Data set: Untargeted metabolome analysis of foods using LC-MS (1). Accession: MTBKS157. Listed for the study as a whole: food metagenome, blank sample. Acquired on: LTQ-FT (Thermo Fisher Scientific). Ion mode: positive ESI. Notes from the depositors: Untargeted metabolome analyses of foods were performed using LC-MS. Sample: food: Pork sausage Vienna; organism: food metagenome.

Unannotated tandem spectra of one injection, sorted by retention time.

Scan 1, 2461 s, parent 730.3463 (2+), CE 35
strong (>30%): 693.0411 801.3326 659.2689 986.4575 1185.5027 655.3614 712.4020
medium (5-30%): 474.3517 1256.5144 617.1835 920.1340 858.1072 638.3754 802.4525 713.2286 987.3749 1257.6227 683.9113 1160.4591 821.0231 685.2547 584.4496 527.3116 695.1441 431.2396 510.4291 403.1595 484.1684 502.3779 660.4323 843.3612 599.5474 701.5649 816.1714 528.3098 546.2109

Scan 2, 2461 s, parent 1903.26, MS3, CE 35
strong (>30%): 1847.4545 1891.7653
medium (5-30%): 1835.1060 1829.6356 1838.5099 1754.7656 1816.5286 1862.9987 1750.8385 1707.6362 1850.5258 1883.0609 1720.4045 1759.0250
weak (<5%): 1875.2003 1789.7133 1896.2561 1895.2117 1868.8969 1624.0182 1756.5862 1821.3745 1689.1394 1695.4701 1509.6802 530.4849

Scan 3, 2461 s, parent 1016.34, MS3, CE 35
strong (>30%): 786.3326 917.5082 804.3199 490.6743
medium (5-30%): 803.6964 413.4220

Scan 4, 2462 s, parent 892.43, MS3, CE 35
strong (>30%): 693.3697 674.5507 656.4365 875.4503 511.4175 560.4604 283.1816 629.4286 299.1702 499.3863 506.3881
medium (5-30%): 728.2167 611.0676 683.2891 857.5117 641.9178 602.7111 585.4935 711.3572 636.5413 729.1887 665.5682 492.0538

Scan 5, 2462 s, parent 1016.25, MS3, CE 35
strong (>30%): 917.3003 786.2461 804.4872 803.8750
medium (5-30%): 697.5017 785.5353 998.6804
weak (<5%): 346.3676

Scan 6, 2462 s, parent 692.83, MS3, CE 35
strong (>30%): 628.6216 399.1677 654.3133 655.3373 585.3356 593.3123 606.3901 617.4680
medium (5-30%): 656.0749 649.2863 657.2241 503.2620 401.6421 484.0320

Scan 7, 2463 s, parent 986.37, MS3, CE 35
strong (>30%): 755.4377 858.0156 685.1488 587.9329 523.1136 783.3987 833.1627 969.3533 712.1581 730.2999 801.4104
medium (5-30%): 838.5933 968.7002 628.2013 396.4303 378.8971 599.4763 769.3490 498.7465 615.0023 858.6816 400.5685

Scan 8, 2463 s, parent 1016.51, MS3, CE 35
strong (>30%): 917.2107 786.2228
medium (5-30%): 804.0422
weak (<5%): 280.3760

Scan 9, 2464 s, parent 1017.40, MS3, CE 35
strong (>30%): 918.3582 787.2799 805.4771
medium (5-30%): 786.0731 804.0652 917.2747 761.3030 750.2682
weak (<5%): 999.7224 274.6894 450.6120 909.3480

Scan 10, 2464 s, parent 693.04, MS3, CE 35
strong (>30%): 636.2359 655.2852 617.3492 628.8564 601.4654
medium (5-30%): 657.4257 629.5558 593.4937 627.4101 584.4969 399.0076

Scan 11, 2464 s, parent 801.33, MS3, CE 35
strong (>30%): 570.2226 783.4472 712.2543 569.6014 431.2313 367.1929 555.1102 353.3392 552.8820 537.2153 510.3205 686.4196 684.3287 539.1796 502.2910 773.5948 582.0395
medium (5-30%): 553.5880 497.5236 599.3395 737.5450 688.5613 456.6049 339.5269 442.4359 483.9985 615.3355

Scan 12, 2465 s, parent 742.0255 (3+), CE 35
strong (>30%): 702.8161 789.1804 923.1038 980.1313 1971.7083 730.8668
medium (5-30%): 1981.0885 1999.1331 922.4131 1968.7068 979.3976 1053.1848 730.2093 696.7703 1983.2864 1919.3820 1904.0040 817.8937 1936.0912 648.4259 1902.6210 1946.7601 990.6329 779.7818 1998.1443 649.2907 653.4816 645.9869 989.9526 647.6981 970.8793
weak (<5%): 798.6004 1992.6268 645.3211 591.5206 718.5013

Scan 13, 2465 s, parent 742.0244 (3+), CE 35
strong (>30%): 702.5224 922.7551 730.5524 1937.6102 1853.2460 1980.4808 1053.3424 979.5264 980.1835
medium (5-30%): 788.9532 817.6436 696.6706 690.3198 1915.9081 1984.1176 1985.9762 1862.7367 789.6048 1903.7542 1969.5609 648.0247 914.0676 1950.4926 971.3889 1957.6350 647.3361 717.4230 687.3997 1963.4480 806.1909 709.9169 1865.2333 1030.4376 1996.0237 828.6544 616.3831

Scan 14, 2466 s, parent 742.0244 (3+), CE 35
strong (>30%): 702.7895 979.9343 730.6647 922.4844 923.2652 789.1544
medium (5-30%): 817.7159 1053.4253 648.2570 696.7961 980.7798 731.4022 1996.9709 1944.7438 1054.2339 1873.4847 1956.4833 710.0588 1988.8900 1867.6765 789.9206 971.2491 697.5104 645.6472 1961.6700 990.1528
weak (<5%): 1992.3909 732.3423 818.6409 631.6981 721.9757 718.3318 690.0952 693.3670 800.1565 687.1693

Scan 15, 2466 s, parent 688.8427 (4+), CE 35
strong (>30%): 871.5079 809.5125
medium (5-30%): 766.5303 833.1068 1965.4572 1941.8187 1996.0865 653.8995 722.7068 675.6793 1977.1605 1929.3688 819.2899 1959.7029
weak (<5%): 1983.2283 1889.5583 659.2200 723.3340 1979.7521 626.1873 1954.7296 1829.0266 457.0865 872.6618 1966.4457 1934.9987 810.8466 1987.8837 730.0834 774.6671 1920.0343 328.0326 1944.4124 787.4781 1993.4940 516.7887

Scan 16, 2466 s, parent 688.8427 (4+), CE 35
strong (>30%): 871.3742 872.0334 766.5638 833.2105 809.5532 722.7484
medium (5-30%): 1977.5676 1963.9745 626.4891 654.1365 1944.4324 1990.1935 1986.8949 1914.1652 1984.8541 1994.9288 819.4467 872.8113 675.2823 1858.9318 659.1828 1988.7865 723.5988 1996.2924 457.0621 1851.9104 328.0715
weak (<5%): 1973.7875 607.3008 1981.6658 865.5529 845.7932 730.1008 588.1547 1920.1389 1083.3767

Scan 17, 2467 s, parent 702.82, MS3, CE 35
strong (>30%): 639.8329 687.3843 622.9919 616.5914 550.6649 537.3323 692.2966 668.5934 589.4092 477.6649 663.8755 562.3769 417.6547 501.0135
medium (5-30%): 673.1965 659.7584 601.6106 577.7420 574.0815 639.0220 412.3384 642.1638 530.4932 581.6776 617.3766
weak (<5%): 339.2622

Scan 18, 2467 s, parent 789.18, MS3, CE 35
strong (>30%): 715.2823 732.4771 702.1660 673.1861 538.5176 650.6451
medium (5-30%): 399.0094 671.2103 723.6957 382.7586 447.1143 424.1601 666.5982 775.1044

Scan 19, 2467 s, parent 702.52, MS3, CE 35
strong (>30%): 616.1863 669.2538 639.6452 663.6816 598.9694 647.5466 542.7676 534.9670 662.5139 529.2993 324.4280 653.3141 281.0929
medium (5-30%): 554.5661 578.0345 320.9395 600.4385 575.3087 477.8408 382.3428 399.7189 375.0950 376.4573 547.4280 660.9982 472.4380

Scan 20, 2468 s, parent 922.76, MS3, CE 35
strong (>30%): 651.9796 856.3850 699.5440 809.1675 814.2995
medium (5-30%): 908.2068 782.5270

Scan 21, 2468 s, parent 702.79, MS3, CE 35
strong (>30%): 687.5781 471.5705 669.3115 436.1511 226.2019 577.7569 630.5262 617.4887
medium (5-30%): 538.3945 653.4362 604.8676 646.9041 400.1775 327.0900 383.4088

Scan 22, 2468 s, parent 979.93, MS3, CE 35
strong (>30%): 954.0933 906.4854 812.4820 780.5567 922.6702 798.6446 835.1367 928.2264 962.8201
medium (5-30%): 815.4811 806.6038 793.2559 832.6561 878.0327 600.4742 907.4423 935.2574 751.7361 932.3058 300.6154 691.2141 777.2709 684.8192 324.1450 349.5266 725.0328 801.3891 765.2974 767.0215 606.4031 921.5558 354.3996 811.2977 924.7641 713.5536 845.9466

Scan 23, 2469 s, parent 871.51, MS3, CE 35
strong (>30%): 845.7541 833.3118 774.7525 810.4249 444.4642 589.2994 859.4626 827.2485
medium (5-30%): 836.9492 851.5805 791.2890 673.6384 675.6559 737.5339 645.2995 818.2568 299.0153 546.3987 739.1360 793.3002 447.1898 729.3101 473.3629 448.0710 358.0118 746.2880 572.2385 518.3329 709.4866 391.1449 455.4194 658.4003 834.3358 273.9102 499.9980 630.0178

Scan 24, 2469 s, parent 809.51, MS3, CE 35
strong (>30%): 774.9993
medium (5-30%): 754.2063 314.1068 384.8690 587.8525 766.6290 626.1188 797.1685 691.0976 356.8933 788.6718 795.1369 675.6125 674.2416 791.5882 487.4964 745.0754 773.6784 356.2393 768.4083 790.3989 530.4112 745.8196 601.4095 772.7320 552.3066
weak (<5%): 515.5295 789.4106 418.3470 718.3305 589.5574 658.4408 676.7698 385.9943 550.1637 546.2158

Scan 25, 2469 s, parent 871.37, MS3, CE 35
strong (>30%): 845.8058 774.8334 810.5980 766.1315
medium (5-30%): 809.1700 775.6578 736.2922 846.6954 836.4137 726.1895 832.9451 747.1960 666.3511 803.8403 675.5278 429.0169 826.9390 658.8865 359.0050
weak (<5%): 704.0707 644.6272 529.4708 620.1342 501.1871 316.2817 505.3392 589.4202 761.8806 559.2166 590.1451 385.0800 327.3687 369.4805 822.7659 745.9389 390.0214

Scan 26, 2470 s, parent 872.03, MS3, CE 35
strong (>30%): 846.2230 810.6199 774.7698 809.8073 766.4758 833.1522 722.5445 811.3959 775.4373
medium (5-30%): 644.7391 834.2742 518.0571 803.4997 587.8100 847.1216 589.2945 779.3979 859.4402 823.2150 736.2355 700.5125 443.0400 342.0248 404.1398 643.1346 590.5330 621.3432 772.2357 857.6675 446.3923 674.6305 371.4810 604.3331 841.3398 828.1043 387.4108

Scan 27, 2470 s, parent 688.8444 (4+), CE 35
strong (>30%): 871.5479 809.5765
medium (5-30%): 766.4623 722.6452 1945.4950 675.3421 832.8482 653.8585 833.4844 1944.6136 626.2702 1958.5735
weak (<5%): 872.7781 819.2607 865.6218 457.2028 810.4588 659.0562 870.9468 625.3574 1991.7123 723.4968 787.7294 1936.1576 857.4393 1989.0819 607.1985 1905.0613 588.0676 845.4479 328.1752 1975.0709 541.1880

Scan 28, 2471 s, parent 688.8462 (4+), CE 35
strong (>30%): 871.6708 809.6808
medium (5-30%): 1993.4579 766.2946 722.8909 767.0013 833.0608 626.3738 653.8275 675.2997 1997.3479 833.6976
weak (<5%): 1974.7908 809.0461 1874.0720 1937.0663 870.9649 659.1876 819.3854 516.9823 866.0971 1900.8680 865.2453 1869.3026 457.2164 938.6574 873.7402 649.4832

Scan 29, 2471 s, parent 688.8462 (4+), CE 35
strong (>30%): 871.3647 766.3922 809.3404
medium (5-30%): 833.0377 722.5883 675.2216 653.8213 626.2037 819.3509 1909.5321 872.0691 1953.7352
weak (<5%): 607.2211 1987.0922 1916.1046 1920.8362 457.1344 1926.9943 655.3936 1975.1912 810.2973 1971.1176 865.3337 1878.5477 699.0419 1990.1422 588.2248 730.2230 660.1418 658.1149 1929.3356 877.0361 834.9249

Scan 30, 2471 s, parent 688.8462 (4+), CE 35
strong (>30%): 871.3779 872.1451 809.6068 766.5703
medium (5-30%): 833.7658 723.0670 654.0146 833.0671 1970.7356 1919.0074 675.2682 1902.2699 873.4800 626.5773 722.3995 625.9151 658.9062
weak (<5%): 810.5439 1999.1276 607.6304 819.8602 1980.6737 457.1086 1836.5973 1993.2543 1952.1140 660.0988 328.2330 865.8657 767.7487 1926.4938 589.2644 845.3304 588.4029
